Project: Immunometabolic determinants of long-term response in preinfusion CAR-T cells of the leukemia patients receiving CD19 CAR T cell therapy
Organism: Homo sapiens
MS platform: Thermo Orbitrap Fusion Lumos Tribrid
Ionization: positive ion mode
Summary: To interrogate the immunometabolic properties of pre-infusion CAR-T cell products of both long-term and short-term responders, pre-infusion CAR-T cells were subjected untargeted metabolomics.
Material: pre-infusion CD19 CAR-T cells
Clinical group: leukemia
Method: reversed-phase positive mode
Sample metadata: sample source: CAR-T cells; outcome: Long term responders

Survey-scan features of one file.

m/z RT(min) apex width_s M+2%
613.159 3.64 1.1e6 7 11
113.107 3.64 6.9e5 8 -
308.082 3.64 6.9e5 6 -
484.117 3.64 3.2e5 6 -
114.055 3.69 5.6e5 5 -
447.118 3.69 5.2e5 176 -
115.087 3.70 4.7e5 27 -
118.943 3.71 9.2e5 17 -
130.050 3.71 6.7e5 4 -
126.055 3.72 6.6e5 38 -
471.441 3.72 2.5e5 44 -
137.132 3.74 1.3e6 12 -
114.055 3.75 5.9e5 23 -
184.969 3.75 3.9e5 68 -
224.068 3.75 3.1e5 18 -
152.997 3.75 1.9e5 70 -
153.127 3.76 1.2e6 182 -
520.139 3.76 5.7e5 179 -
521.137 3.76 3.2e5 147 -
138.055 3.76 3.1e5 52 -
165.091 3.76 2.3e5 43 -
137.132 3.80 1.2e6 4 -
113.107 3.81 6.3e5 4 -
137.132 3.84 1.2e6 2 -
140.071 3.84 1.9e5 15 -
113.034 3.86 8.9e5 8 -
125.036 3.86 7.8e5 8 -
130.050 3.86 7.2e5 7 -
374.081 3.86 5.1e5 140 -
139.050 3.86 4.5e5 16 -
123.117 3.86 3.3e5 23 -
149.023 3.86 2.3e5 143 -
127.039 3.87 8.9e5 4 -
124.039 3.87 8.0e5 53 -
129.066 3.87 6.2e5 78 -
167.055 3.87 4.5e5 182 -
145.068 3.87 4.3e5 33 -
135.945 3.88 1.3e6 26 -
163.940 3.88 9.6e5 71 -
213.923 3.88 2.9e5 43 -
137.132 3.89 1.1e6 5 -
107.950 3.89 3.2e5 3 -
153.956 3.89 2.0e5 43 -
130.050 3.90 7.8e5 13 -
177.956 3.90 3.3e5 40 -
152.047 3.90 3.0e5 11 -
138.066 3.90 1.9e5 39 -
122.096 3.91 8.7e5 29 -
178.285 3.91 3.1e5 4 -
131.052 3.91 2.7e5 17 -
113.035 3.92 7.7e5 9 -
113.964 3.92 6.5e5 12 -
284.099 3.93 1.2e6 3 -
990.349 3.93 6.4e5 4 -
334.103 3.93 4.1e5 3 -
365.113 3.93 3.7e5 2 -
1069.378 3.93 3.2e5 4 -
348.070 3.93 3.2e5 4 -
667.198 3.93 2.8e5 3 -
198.087 3.93 2.3e5 2 -
381.860 3.93 2.1e5 3 -
119.035 3.93 2.1e5 3 -
308.091 3.93 2.0e5 3 -
236.939 3.93 1.9e5 14 -
152.057 3.94 1.5e6 4 -
537.168 3.94 1.1e6 2 -
102.128 3.94 1.0e6 3 -
588.110 3.94 9.9e5 4 -
366.133 3.94 8.1e5 3 -
186.956 3.94 6.3e5 15 -
123.080 3.94 5.6e5 4 -
138.043 3.94 4.6e5 2 -
603.262 3.94 4.4e5 3 -
139.087 3.94 2.6e5 5 -
241.155 3.94 2.3e5 3 -
252.109 3.94 2.1e5 2 -
114.971 3.94 2.0e5 31 -
118.123 3.94 1.9e5 2 -
202.089 3.94 1.9e5 19 -
123.100 3.95 9.2e5 2 -
166.157 3.95 7.8e5 3 -
121.158 3.95 5.1e5 2 -
132.004 3.95 4.9e5 12 -
307.044 3.95 4.6e5 3 -
364.873 3.95 4.4e5 2 -
150.014 3.95 3.5e5 12 -
402.094 3.95 2.9e5 3 -
168.160 3.95 2.4e5 4 -
278.160 3.95 2.0e5 3 -
139.982 3.96 8.6e5 7 -
182.985 3.96 7.1e5 8 -
389.112 3.96 5.1e5 34 -
128.951 3.96 4.8e5 16 -
122.019 3.96 3.9e5 8 -
285.168 3.96 3.5e5 2 -
130.966 3.96 2.7e5 15 -
187.054 3.96 2.4e5 3 -
130.008 3.97 9.3e5 4 -
156.138 3.97 3.3e5 4 -
364.117 3.97 3.2e5 2 -
124.076 3.98 2.1e5 12 -
360.201 3.99 2.7e5 2 -
172.018 3.99 2.5e5 12 -
138.055 3.99 2.4e5 53 -
199.997 3.99 1.8e5 10 -
167.977 3.99 1.8e5 14 -
488.235 4.00 9.9e5 3 -
120.024 4.00 5.8e5 16 -
148.019 4.00 2.8e5 16 -
102.013 4.01 3.5e5 15 -
207.985 4.01 1.9e5 14 -
152.071 4.02 5.4e5 9 -
150.091 4.02 4.6e5 6 -
188.092 4.02 4.2e5 4 -
454.182 4.02 2.7e5 3 -
169.977 4.02 2.0e5 13 -
145.035 4.03 6.4e5 13 -
122.091 4.03 4.3e5 5 -
137.079 4.04 1.9e5 5 -
173.078 4.05 3.4e5 5 -
151.097 4.05 3.1e5 5 -
476.189 4.05 2.5e5 3 -
176.013 4.05 2.2e5 14 -
189.123 4.05 2.0e5 4 -
152.107 4.06 1.9e5 9 -
121.089 4.07 7.2e5 5 -
107.073 4.07 1.8e5 4 -
708.150 4.09 4.8e5 5 -
354.579 4.09 2.2e5 4 -
118.086 4.10 1.5e6 9 -
138.091 4.11 7.7e5 4 -
125.986 4.11 5.1e5 25 -
378.133 4.11 4.9e5 3 -
143.040 4.11 4.9e5 13 -
154.990 4.11 2.5e5 13 -
146.154 4.11 2.5e5 8 -
367.150 4.12 5.1e5 3 -
118.086 4.13 1.5e6 3 -
113.107 4.14 4.7e5 9 -
380.149 4.15 1.6e6 2 -
247.129 4.15 2.1e5 2 -
108.052 4.16 6.1e5 2 -
211.054 4.18 1.4e6 3 -
399.118 4.18 1.2e6 2 -
103.050 4.18 1.2e6 2 -
587.183 4.18 1.1e6 2 -
409.074 4.18 8.9e5 2 -
202.089 4.18 7.4e5 2 -
103.054 4.18 7.0e5 2 -
178.283 4.18 6.2e5 2 -
202.087 4.18 5.1e5 5 -
201.070 4.18 4.8e5 5 -
377.136 4.18 4.5e5 3 -
145.084 4.18 4.5e5 2 -
251.042 4.18 3.9e5 2 -
202.108 4.18 2.6e5 5 -
149.060 4.18 2.6e5 3 -
122.068 4.19 1.2e6 2 -
387.092 4.19 8.2e5 3 -
149.079 4.19 7.3e5 2 -
574.147 4.19 7.2e5 3 -
106.073 4.19 4.7e5 2 -
575.153 4.19 4.5e5 3 -
191.090 4.19 4.3e5 2 -
173.081 4.19 1.9e5 5 -
124.087 4.20 5.6e5 3 -
137.079 4.20 4.8e5 4 -
183.085 4.20 4.8e5 4 -
115.086 4.20 4.4e5 6 -
165.074 4.20 1.9e5 4 -
197.103 4.22 8.8e5 14 -
179.093 4.22 5.1e5 2 -
114.055 4.22 4.4e5 5 -
145.134 4.22 3.9e5 47 -
171.113 4.22 2.6e5 19 -
373.081 4.22 1.9e5 5 -
113.964 4.25 9.8e5 2 -
141.066 4.26 6.8e5 53 14
113.107 4.26 5.9e5 5 -
201.123 4.26 3.4e5 47 -
136.076 4.26 2.3e5 29 -
195.123 4.26 1.4e6 4 -
118.086 4.26 8.8e5 4 -
217.105 4.26 4.5e5 3 -
231.084 4.26 3.3e5 4 -
240.181 4.26 2.6e5 3 -
187.108 4.27 3.7e5 58 -
113.964 4.28 8.9e5 3 -
220.118 4.28 6.3e5 3 -
663.688 4.28 4.2e5 3 -
136.112 4.29 9.8e5 5 -
996.704 4.32 6.7e5 3 -
996.504 4.32 5.2e5 3 -
1245.877 4.32 4.9e5 3 -
997.104 4.32 4.4e5 3 -
997.305 4.32 3.1e5 3 -
222.149 4.32 2.2e5 4 -
830.755 4.33 1.7e6 3 -
712.506 4.33 1.5e6 4 -
830.588 4.33 1.4e6 3 -
712.650 4.33 1.1e6 3 -
623.444 4.33 9.0e5 4 -
623.318 4.33 8.6e5 3 -
623.569 4.33 7.6e5 3 -
711.933 4.33 6.9e5 3 -
712.792 4.33 5.1e5 4 -
831.423 4.33 4.5e5 3 -
831.089 4.34 1.2e6 4 -
623.193 4.34 7.2e5 3 -
830.421 4.34 4.4e5 4 -
623.819 4.34 2.7e5 3 -
718.081 4.34 2.5e5 2 -
717.937 4.34 2.3e5 2 -
131.081 4.35 4.1e5 39 -
145.097 4.35 4.0e5 59 -
724.085 4.35 2.1e5 4 -
718.223 4.35 1.8e5 3 -
208.190 4.36 9.3e5 3 -
129.102 4.36 5.0e5 53 -
125.071 4.36 4.6e5 33 -
160.116 4.36 1.9e5 37 -
124.087 4.36 1.1e6 12 -
140.082 4.36 7.9e5 28 -
298.097 4.37 2.1e5 3 -
695.351 4.38 6.2e5 6 -
556.480 4.38 4.9e5 3 -
695.098 4.38 4.6e5 3 -
556.681 4.38 4.3e5 3 -
556.280 4.38 4.2e5 3 -
556.881 4.38 2.1e5 3 -
139.982 4.38 2.0e5 17 -
926.460 4.38 2.0e5 3 -
991.311 4.38 2.0e5 3 -
173.128 4.39 9.5e5 39 -
708.511 4.39 8.1e5 3 -
708.224 4.39 6.6e5 5 -
708.368 4.39 6.3e5 4 -
113.107 4.39 5.3e5 22 -
185.092 4.39 5.2e5 58 -
708.655 4.39 4.9e5 4 -
826.261 4.39 4.6e5 3 -
619.948 4.39 4.4e5 5 -
620.073 4.39 3.8e5 3 -
708.797 4.39 3.8e5 4 -
826.093 4.39 3.7e5 4 -
619.823 4.39 3.5e5 3 -
826.595 4.39 3.0e5 6 -
991.511 4.39 2.9e5 3 -
137.071 4.39 2.3e5 57 -
708.941 4.39 2.0e5 4 -
1238.885 4.39 1.9e5 4 -
113.071 4.40 5.2e5 44 -
127.087 4.41 9.0e5 44 -
125.036 4.41 6.1e5 14 -
239.149 4.43 8.4e5 3 -
708.079 4.43 4.2e5 3 -
825.926 4.43 3.1e5 5 -
625.191 4.43 2.6e5 5 -
623.694 4.43 2.1e5 4 -
1247.124 4.44 1.4e6 3 -
113.964 4.44 1.1e6 13 -
695.072 4.44 9.9e5 3 -
1246.874 4.44 8.8e5 3 -
998.101 4.44 8.1e5 3 -
1247.625 4.44 7.8e5 4 -
619.317 4.44 7.6e5 2 -
694.929 4.44 7.4e5 3 -
997.901 4.44 7.1e5 2 -
712.220 4.44 6.3e5 3 -
695.217 4.44 5.5e5 3 -
998.301 4.44 5.2e5 3 -
834.591 4.44 5.2e5 5 -
618.947 4.44 4.7e5 2 -
712.505 4.44 4.6e5 4 -
707.504 4.44 4.2e5 4 -
707.934 4.44 4.2e5 2 -
830.587 4.44 4.0e5 3 -
714.647 4.44 4.0e5 3 -
810.583 4.44 3.8e5 3 -
619.069 4.44 3.7e5 3 -
701.785 4.44 3.6e5 3 -
703.787 4.44 3.3e5 2 -
694.644 4.44 3.3e5 2 -
699.642 4.44 3.2e5 2 -
709.362 4.44 2.9e5 2 -
833.422 4.44 2.8e5 5 -
1246.623 4.44 2.7e5 3 -
1004.089 4.44 2.7e5 3 -
831.088 4.44 2.7e5 3 -
701.502 4.44 2.4e5 3 -
110.389 4.44 2.3e5 2 -
202.088 4.44 2.2e5 8 -
110.412 4.44 2.2e5 2 -
137.987 4.44 2.1e5 3 -
261.131 4.44 1.9e5 3 -
626.573 4.45 1.5e6 3 -
716.225 4.45 1.4e6 3 -
626.698 4.45 1.2e6 3 -
178.283 4.45 9.8e5 3 -
626.447 4.45 9.8e5 3 -
834.759 4.45 8.5e5 3 -
619.192 4.45 7.8e5 2 -
694.785 4.45 7.4e5 2 -
1001.709 4.45 7.0e5 3 -
626.322 4.45 6.3e5 4 -
705.648 4.45 6.0e5 3 -
716.366 4.45 5.9e5 3 -
707.648 4.45 5.8e5 2 -
714.361 4.45 5.6e5 2 -
707.363 4.45 5.3e5 2 -
714.505 4.45 4.6e5 2 -
705.933 4.45 4.4e5 2 -
1001.507 4.45 4.2e5 4 -
612.187 4.45 4.2e5 2 -
832.085 4.45 3.9e5 2 -
1002.309 4.45 3.7e5 3 -
695.500 4.45 3.4e5 2 -
831.919 4.45 3.4e5 2 -
997.702 4.45 3.4e5 2 -
458.225 4.45 3.3e5 3 -
626.947 4.45 3.0e5 3 -
717.943 4.45 2.9e5 8 -
701.643 4.45 2.9e5 3 -
705.360 4.45 2.7e5 2 -
717.493 4.45 2.6e5 2 -
718.365 4.45 2.5e5 5 -
1004.490 4.45 2.5e5 3 -
820.753 4.45 2.4e5 3 -
619.696 4.45 2.2e5 8 -
169.097 4.45 2.0e5 37 -
1254.861 4.45 1.9e5 3 -
201.070 4.45 1.8e5 4 -
721.656 4.46 1.3e6 3 -
715.508 4.46 7.6e5 3 -
722.086 4.46 6.6e5 3 -
631.701 4.46 6.5e5 4 -
1001.910 4.46 5.9e5 3 -
631.576 4.46 5.6e5 4 -
1002.110 4.46 4.6e5 3 -
1251.630 4.46 4.5e5 3 -
721.368 4.46 4.4e5 5 -
631.450 4.46 4.1e5 3 -
1010.114 4.46 3.8e5 3 -
703.646 4.46 2.3e5 5 -
1251.375 4.46 2.2e5 6 -
253.128 4.46 1.8e5 2 -
721.799 4.47 1.2e6 3 -
721.511 4.47 6.4e5 3 -
721.943 4.47 6.3e5 3 -
841.595 4.47 5.0e5 3 -
631.826 4.47 4.0e5 3 -
841.422 4.47 3.2e5 3 -
1009.914 4.47 2.8e5 4 -
1010.317 4.47 2.6e5 5 -
721.217 4.48 2.4e5 3 -
114.055 4.49 3.9e5 43 -
137.046 4.49 2.3e5 6 -
252.002 4.49 1.9e5 4 -
197.049 4.50 1.0e6 4 -
327.133 4.50 9.3e5 3 -
135.075 4.50 8.2e5 3 -
106.076 4.50 7.1e5 2 -
117.064 4.50 6.8e5 3 -
223.049 4.50 5.7e5 4 -
359.083 4.50 5.5e5 3 -
153.085 4.50 4.0e5 3 -
992.707 4.50 3.2e5 3 -
213.065 4.50 2.8e5 4 -
367.091 4.50 2.4e5 3 -
342.107 4.50 2.2e5 4 -
172.059 4.50 2.1e5 3 -
140.068 4.50 2.1e5 3 -
357.070 4.50 2.0e5 4 -
1234.638 4.50 1.7e6 3 -
349.128 4.50 1.6e6 4 -
823.262 4.50 1.5e6 3 -
1235.389 4.50 1.4e6 3 -
618.450 4.50 1.3e6 4 -
988.715 4.50 1.2e6 3 -
549.400 4.50 8.9e5 3 -
987.712 4.50 8.1e5 3 -
495.189 4.50 7.1e5 3 -
549.511 4.50 7.1e5 3 -
549.289 4.50 6.2e5 3 -
1234.387 4.50 6.1e5 3 -
618.575 4.50 5.8e5 2 -
178.284 4.50 4.3e5 3 -
549.734 4.50 4.0e5 3 -
238.076 4.50 3.3e5 5 -
216.081 4.50 2.2e5 4 -
146.060 4.50 2.1e5 3 -
328.118 4.50 2.1e5 3 -
205.097 4.51 1.3e6 3 -
712.086 4.51 7.3e5 3 -
712.228 4.51 6.9e5 3 -
622.951 4.51 5.1e5 3 -
232.059 4.51 4.0e5 7 -
623.326 4.51 3.7e5 3 -
594.107 4.51 3.2e5 3 -
593.706 4.51 2.3e5 3 -
